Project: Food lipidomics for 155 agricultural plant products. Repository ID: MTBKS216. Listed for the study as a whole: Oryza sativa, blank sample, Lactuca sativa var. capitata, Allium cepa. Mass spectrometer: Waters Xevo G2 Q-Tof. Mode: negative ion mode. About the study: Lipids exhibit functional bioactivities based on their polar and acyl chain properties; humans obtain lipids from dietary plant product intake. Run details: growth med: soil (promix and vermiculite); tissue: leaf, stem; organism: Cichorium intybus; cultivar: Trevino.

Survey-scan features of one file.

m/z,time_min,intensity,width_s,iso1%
734.477,12.52,1.6e2,3,-
127.051,12.53,2.6e2,1,-
187.940,12.53,1.9e2,2,-
322.708,12.54,3.2e2,2,-
320.717,12.54,2.8e2,7,-
966.513,12.54,2.3e2,2,-
699.496,12.54,1.5e2,3,-
245.945,12.55,2.3e2,2,-
142.882,12.55,1.9e2,2,-
144.881,12.56,2.8e2,7,-
761.440,12.56,2.2e2,2,-
674.482,12.56,1.5e2,6,-
769.441,12.57,1.5e2,4,-
697.470,12.58,5.9e2,3,-
120.060,12.58,4.2e2,2,-
670.458,12.58,1.7e2,2,-
219.840,12.58,1.6e2,3,-
697.485,12.59,5.9e2,6,-
322.715,12.59,3.4e2,4,-
142.878,12.59,2.6e2,2,-
672.475,12.60,6.5e2,2,-
106.038,12.60,2.4e2,4,-
150.066,12.61,2.0e2,3,-
698.486,12.61,1.7e2,5,-
158.975,12.61,5.5e2,5,-
146.962,12.61,2.8e2,2,-
231.931,12.62,3.3e2,2,-
757.458,12.62,1.6e2,4,-
109.040,12.63,6.9e2,10,-
669.447,12.64,7.1e2,2,-
758.470,12.64,2.1e2,4,-
692.441,12.64,1.9e2,3,-
756.453,12.65,2.8e2,3,-
769.430,12.65,1.6e2,3,-
753.433,12.65,1.6e2,3,-
670.454,12.66,3.0e2,1,-
322.718,12.67,3.2e2,1,-
791.411,12.67,2.9e2,3,-
106.041,12.67,1.8e2,1,-
795.460,12.67,1.8e2,3,-
694.461,12.68,6.7e2,2,-
763.458,12.68,3.2e2,2,-
761.448,12.68,2.4e2,3,-
112.998,12.68,2.4e2,1,-
758.456,12.69,2.4e2,3,-
756.439,12.69,2.2e2,5,-
138.026,12.69,2.2e2,2,-
124.054,12.69,1.6e2,4,-
107.026,12.69,2.4e2,2,-
318.718,12.70,1.5e2,2,-
792.417,12.70,3.0e2,3,-
793.448,12.70,2.6e2,3,-
739.447,12.70,2.4e2,2,-
769.432,12.70,2.2e2,2,-
137.006,12.71,2.7e2,1,-
870.619,12.71,2.0e2,4,-
674.482,12.71,1.6e2,3,-
320.718,12.72,5.3e2,1,-
698.484,12.73,3.0e2,3,-
691.430,12.73,5.3e2,5,-
322.723,12.73,3.5e2,1,-
697.481,12.74,6.8e2,10,-
120.057,12.74,1.5e2,5,-
789.391,12.75,1.7e2,1,-
144.880,12.75,4.0e2,4,-
142.884,12.75,3.6e2,2,-
763.473,12.75,2.7e2,2,-
159.975,12.75,1.5e2,3,-
795.447,12.76,1.9e2,2,-
673.469,12.77,3.7e2,4,-
187.944,12.77,3.2e2,2,-
318.716,12.78,1.8e2,4,-
670.459,12.78,5.6e2,4,-
100.932,12.78,5.4e2,6,-
322.717,12.78,5.3e2,1,-
122.034,12.78,1.7e2,3,-
174.952,12.79,1.9e2,3,-
791.409,12.80,7.0e2,2,-
699.497,12.80,5.0e2,1,-
698.482,12.80,4.1e2,3,-
791.426,12.80,2.7e2,2,-
767.435,12.80,1.8e2,2,-
670.449,12.80,3.5e2,2,-
100.935,12.81,6.2e2,1,-
691.435,12.81,4.9e2,1,64
136.052,12.82,2.7e2,2,-
123.057,12.82,2.2e2,2,-
219.848,12.82,2.0e2,2,-
231.931,12.83,2.4e2,2,-
160.840,12.83,1.9e2,2,-
158.974,12.83,3.6e2,4,-
174.953,12.84,4.6e2,1,-
699.488,12.84,3.3e2,2,-
318.720,12.84,1.8e2,2,-
189.858,12.85,2.6e2,2,-
187.939,12.85,2.1e2,1,-
127.050,12.85,1.9e2,2,-
219.841,12.85,1.6e2,2,-
100.935,12.86,3.7e2,4,-
691.439,12.87,3.9e2,3,-
113.004,12.87,1.7e2,3,-
322.712,12.87,2.5e2,4,-
130.041,12.87,1.8e2,2,-
769.429,12.87,1.7e2,4,-
146.964,12.88,2.3e2,3,-
137.013,12.88,1.5e2,2,-
670.449,12.88,2.8e2,3,-
699.492,12.88,4.4e2,1,-
142.883,12.89,2.1e2,3,-
144.881,12.89,2.2e2,4,-
219.847,12.90,3.1e2,1,-
158.977,12.90,2.9e2,6,-
672.464,12.90,6.0e2,2,-
694.464,12.90,3.4e2,3,-
672.470,12.91,5.9e2,2,-
188.974,12.91,1.6e2,2,-
673.478,12.91,4.1e2,4,-
324.714,12.91,3.0e2,3,-
160.845,12.91,2.6e2,3,-
189.007,12.93,1.6e2,3,-
699.491,12.93,2.5e2,2,-
134.036,12.93,2.1e2,2,-
219.847,12.93,1.8e2,3,-
322.715,12.95,2.4e2,2,-
182.840,12.95,1.5e2,3,-
136.053,12.96,2.6e2,2,-
160.840,12.96,2.5e2,1,-
142.879,12.96,2.2e2,3,-
130.968,12.96,1.9e2,3,-
694.444,12.96,3.8e2,4,-
691.435,12.96,2.3e2,3,-
696.477,12.97,4.6e2,3,-
670.460,12.97,3.0e2,3,-
142.885,12.97,2.6e2,2,-
100.931,12.97,2.3e2,4,-
221.846,12.97,2.2e2,4,-
304.916,12.98,5.7e2,2,-
669.451,12.99,3.5e2,3,-
673.478,12.99,3.2e2,3,-
318.930,12.99,2.8e2,2,-
123.058,13.00,3.4e2,3,-
188.976,13.00,1.6e2,2,-
219.845,13.00,2.5e2,2,-
180.922,13.01,3.0e2,3,-
693.448,13.02,5.5e2,1,-
322.708,13.02,2.9e2,1,-
162.841,13.02,5.9e2,2,-
130.970,13.02,1.8e2,4,-
672.465,13.03,3.9e2,5,-
322.719,13.03,3.1e2,2,-
304.911,13.03,2.6e2,3,-
146.967,13.03,2.2e2,2,-
182.838,13.03,1.6e2,2,-
130.964,13.03,1.6e2,3,-
669.456,13.03,6.4e2,2,-
221.842,13.03,2.3e2,4,-
210.951,13.03,1.8e2,3,-
188.968,13.04,2.4e2,3,-
697.482,13.05,2.0e2,2,-
146.963,13.05,3.3e2,2,-
693.455,13.05,5.0e2,3,-
160.841,13.05,3.4e2,1,-
696.468,13.06,3.5e2,6,-
180.920,13.07,4.7e2,2,-
669.449,13.07,3.6e2,3,-
134.865,13.07,3.7e2,1,-
112.998,13.07,2.5e2,4,-
182.923,13.07,1.7e2,3,-
694.446,13.07,2.6e2,3,-
137.037,13.08,3.8e2,2,-
324.712,13.08,2.6e2,4,-
106.041,13.08,2.4e2,2,-
693.461,13.09,4.5e2,2,-
322.718,13.09,3.9e2,4,-
320.718,13.09,2.1e2,2,-
160.844,13.10,2.5e2,3,-
219.847,13.10,2.4e2,2,-
130.966,13.11,4.6e2,1,-
144.881,13.11,2.3e2,3,-
320.721,13.11,2.7e2,2,-
670.453,13.11,1.8e2,3,-
210.947,13.11,1.7e2,2,-
174.958,13.12,4.9e2,1,-
693.449,13.12,3.8e2,1,-
134.870,13.12,3.3e2,2,-
182.924,13.12,3.9e2,2,-
669.461,13.12,3.9e2,3,-
304.914,13.12,1.9e2,3,-
160.842,13.13,4.6e2,1,-
187.862,13.13,2.4e2,4,-
671.466,13.14,5.0e2,5,-
106.043,13.14,2.0e2,3,-
180.923,13.15,4.4e2,1,-
219.843,13.15,2.8e2,1,-
180.926,13.16,4.6e2,1,-
174.954,13.16,3.2e2,2,-
162.838,13.17,3.2e2,3,-
219.850,13.17,1.5e2,2,-
160.840,13.17,3.5e2,2,-
134.868,13.18,5.4e2,2,-
